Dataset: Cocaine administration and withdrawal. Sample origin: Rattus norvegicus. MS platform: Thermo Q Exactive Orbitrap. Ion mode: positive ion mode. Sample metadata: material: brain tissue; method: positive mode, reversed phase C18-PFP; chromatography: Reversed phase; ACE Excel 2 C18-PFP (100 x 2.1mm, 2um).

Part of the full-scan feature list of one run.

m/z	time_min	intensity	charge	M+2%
685.2	3.14	3.3e4	-	-
935.1	3.14	3.0e4	-	-
910.1	3.14	3.0e4	-	-
849.9	3.14	2.8e4	-	-
582.5	3.14	2.8e4	-	-
634.7	3.14	2.7e4	-	-
929.3	3.14	2.7e4	-	-
748.4	3.15	6.8e4	-	-
228.1	3.15	5.3e4	-	-
594.3	3.15	5.2e4	-	-
216.3	3.15	4.2e4	-	-
830.2	3.15	3.5e4	-	-
307.4	3.15	3.5e4	-	-
688.4	3.15	5.0e4	1	-
751.5	3.15	4.1e4	-	-
176.1	3.15	3.5e4	-	-
769.3	3.17	8.6e4	1	-
661.7	3.17	5.6e4	-	-
736.3	3.17	5.1e4	-	-
839.4	3.17	4.7e4	1	-
981.5	3.17	3.4e4	-	-
592.1	3.17	3.1e4	-	-
359.3	3.17	3.1e4	-	-
982.2	3.17	2.7e4	-	-
525.4	3.17	3.7e4	-	-
503.3	3.17	3.2e4	-	-
360.3	3.17	3.0e4	-	-
961.6	3.17	2.9e4	-	-
815.5	3.18	8.6e4	-	-
791.9	3.18	7.1e4	-	-
853.7	3.18	3.9e4	1	-
726.3	3.18	3.8e4	-	-
826.6	3.18	3.3e4	-	-
747.6	3.18	3.1e4	-	-
763.6	3.19	1.0e5	-	-
816.2	3.19	7.4e4	-	-
587.9	3.19	7.1e4	-	-
762.3	3.19	5.8e4	-	-
612.2	3.19	5.5e4	-	-
362.2	3.19	4.6e4	-	-
915.0	3.19	3.8e4	1	-
361.2	3.19	3.5e4	-	-
378.1	3.19	3.0e4	-	-
991.6	3.19	2.9e4	-	-
174.1	3.19	1.2e5	-	-
583.4	3.19	8.2e4	-	-
698.0	3.19	6.3e4	-	-
721.0	3.19	5.0e4	-	-
191.1	3.19	4.5e4	-	-
732.5	3.19	3.9e4	-	-
729.9	3.19	3.7e4	-	-
232.1	3.19	3.7e4	-	-
781.5	3.19	3.1e4	-	-
874.3	3.19	2.7e4	1	-
621.4	3.20	5.8e4	-	-
718.2	3.20	4.4e4	-	-
809.1	3.20	4.4e4	1	-
771.3	3.20	3.7e4	-	-
729.3	3.20	3.5e4	-	-
792.7	3.20	3.2e4	-	-
727.4	3.20	3.1e4	-	-
702.0	3.20	3.0e4	-	-
940.7	3.20	2.9e4	-	-
313.2	3.20	2.9e4	-	-
626.2	3.20	2.9e4	-	-
776.3	3.20	2.8e4	-	-
250.2	3.20	2.7e4	-	-
705.6	3.21	4.9e4	1	-
495.2	3.21	4.7e4	-	-
496.2	3.21	4.2e4	1	-
704.6	3.21	3.7e4	-	-
938.9	3.21	3.7e4	-	-
809.8	3.21	3.7e4	-	-
725.3	3.21	3.4e4	-	-
598.7	3.22	3.4e4	-	-
144.2	3.22	3.2e4	-	-
941.5	3.22	2.8e4	-	-
730.3	3.22	2.8e4	-	-
915.4	3.22	2.7e4	-	-
758.4	3.22	2.7e4	-	-
315.2	3.22	7.7e4	-	-
222.3	3.22	4.8e4	-	-
727.0	3.22	4.2e4	-	-
714.6	3.22	4.1e4	-	-
316.2	3.22	3.6e4	-	-
655.4	3.22	2.8e4	-	-
892.7	3.23	8.7e4	1	20
633.3	3.23	4.7e4	1	-
791.2	3.23	4.3e4	1	-
715.7	3.23	3.3e4	1	-
314.1	3.23	2.7e4	-	-
898.0	3.24	6.7e4	-	-
746.1	3.24	4.4e4	-	-
750.1	3.24	4.2e4	-	-
664.2	3.24	3.6e4	-	-
632.9	3.24	3.2e4	-	-
869.3	3.24	2.9e4	-	-
860.7	3.24	8.9e4	-	-
666.8	3.24	7.1e4	1	23
177.1	3.24	5.4e4	-	-
